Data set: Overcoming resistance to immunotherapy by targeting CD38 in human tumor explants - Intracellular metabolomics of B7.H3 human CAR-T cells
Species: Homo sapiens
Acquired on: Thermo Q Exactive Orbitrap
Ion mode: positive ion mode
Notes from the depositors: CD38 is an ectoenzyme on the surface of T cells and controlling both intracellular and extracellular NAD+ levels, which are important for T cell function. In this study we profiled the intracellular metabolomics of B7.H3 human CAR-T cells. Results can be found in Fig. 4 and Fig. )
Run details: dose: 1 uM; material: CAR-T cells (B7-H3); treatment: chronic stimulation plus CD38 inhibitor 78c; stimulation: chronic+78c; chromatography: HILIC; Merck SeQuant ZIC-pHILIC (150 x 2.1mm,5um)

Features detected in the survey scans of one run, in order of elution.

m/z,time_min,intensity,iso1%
290.087,5.04,1.1e6,-
103.087,5.04,6.9e5,-
213.104,5.04,3.2e5,-
148.066,5.04,2.5e5,-
189.074,5.06,1.6e6,-
257.094,5.06,4.0e5,-
151.098,5.08,2.0e6,-
123.067,5.08,1.8e6,-
179.093,5.08,1.6e6,-
136.087,5.08,1.6e6,-
175.098,5.08,1.5e6,-
163.098,5.08,1.4e6,-
193.109,5.08,1.3e6,-
202.109,5.08,1.2e6,-
220.119,5.08,1.1e6,-
149.083,5.08,1.1e6,-
139.098,5.08,1.0e6,-
127.051,5.08,1.0e6,-
181.109,5.08,9.9e5,-
164.082,5.08,9.4e5,-
205.109,5.08,9.1e5,-
168.114,5.08,9.0e5,-
155.093,5.08,8.5e5,-
169.109,5.08,8.5e5,-
161.083,5.08,8.4e5,-
178.109,5.08,8.3e5,-
206.104,5.08,8.2e5,-
188.093,5.08,7.7e5,-
177.114,5.08,7.6e5,-
164.093,5.08,7.4e5,-
191.093,5.08,7.4e5,-
232.120,5.08,7.2e5,-
150.103,5.08,6.9e5,-
218.104,5.08,6.4e5,-
232.095,5.08,6.2e5,-
209.104,5.08,6.1e5,-
139.087,5.08,5.8e5,-
204.125,5.08,5.2e5,-
197.104,5.08,5.1e5,-
263.125,5.08,4.8e5,-
195.124,5.08,4.8e5,-
246.135,5.08,4.7e5,-
251.124,5.08,4.6e5,-
286.141,5.08,4.4e5,-
200.103,5.08,4.4e5,-
175.072,5.08,4.3e5,-
233.114,5.08,4.1e5,-
169.097,5.08,3.8e5,-
228.124,5.08,3.6e5,-
258.135,5.08,3.6e5,-
241.119,5.08,3.3e5,-
162.103,5.08,3.1e5,-
240.098,5.08,3.0e5,-
153.103,5.08,2.5e5,-
174.149,5.08,2.4e5,-
221.104,5.08,2.3e5,-
257.114,5.08,2.3e5,-
372.187,5.08,2.1e5,-
169.061,5.10,4.5e5,-
335.072,5.12,7.7e5,-
231.088,5.14,4.4e5,-
312.152,5.14,2.3e5,-
243.117,5.14,2.2e5,-
276.145,5.16,1.4e6,-
273.120,5.16,7.0e5,-
287.141,5.16,3.3e5,-
253.080,5.16,2.8e5,-
124.063,5.18,1.2e6,-
259.093,5.18,9.7e5,-
244.082,5.18,4.1e5,-
193.088,5.18,4.1e5,-
202.095,5.18,3.3e5,-
292.122,5.18,3.2e5,-
103.039,5.18,2.6e5,-
252.034,5.20,1.4e6,-
331.131,5.20,7.2e5,-
251.038,5.20,3.8e5,-
437.081,5.20,2.9e5,-
206.066,5.20,2.3e5,-
313.092,5.22,8.6e5,-
112.040,5.22,6.9e5,-
148.054,5.22,2.9e5,-
314.088,5.24,1.6e6,-
151.098,5.24,1.2e6,-
123.056,5.24,8.3e5,-
155.093,5.24,7.9e5,-
128.082,5.24,7.7e5,-
156.077,5.24,7.6e5,-
126.103,5.24,7.1e5,-
415.099,5.24,7.0e5,-
167.093,5.24,6.7e5,-
193.109,5.24,6.3e5,-
165.078,5.24,6.2e5,-
310.148,5.24,5.9e5,-
169.109,5.24,5.5e5,-
117.066,5.24,5.4e5,-
153.077,5.24,5.3e5,-
115.087,5.24,5.0e5,-
197.104,5.24,4.9e5,-
195.088,5.24,4.4e5,-
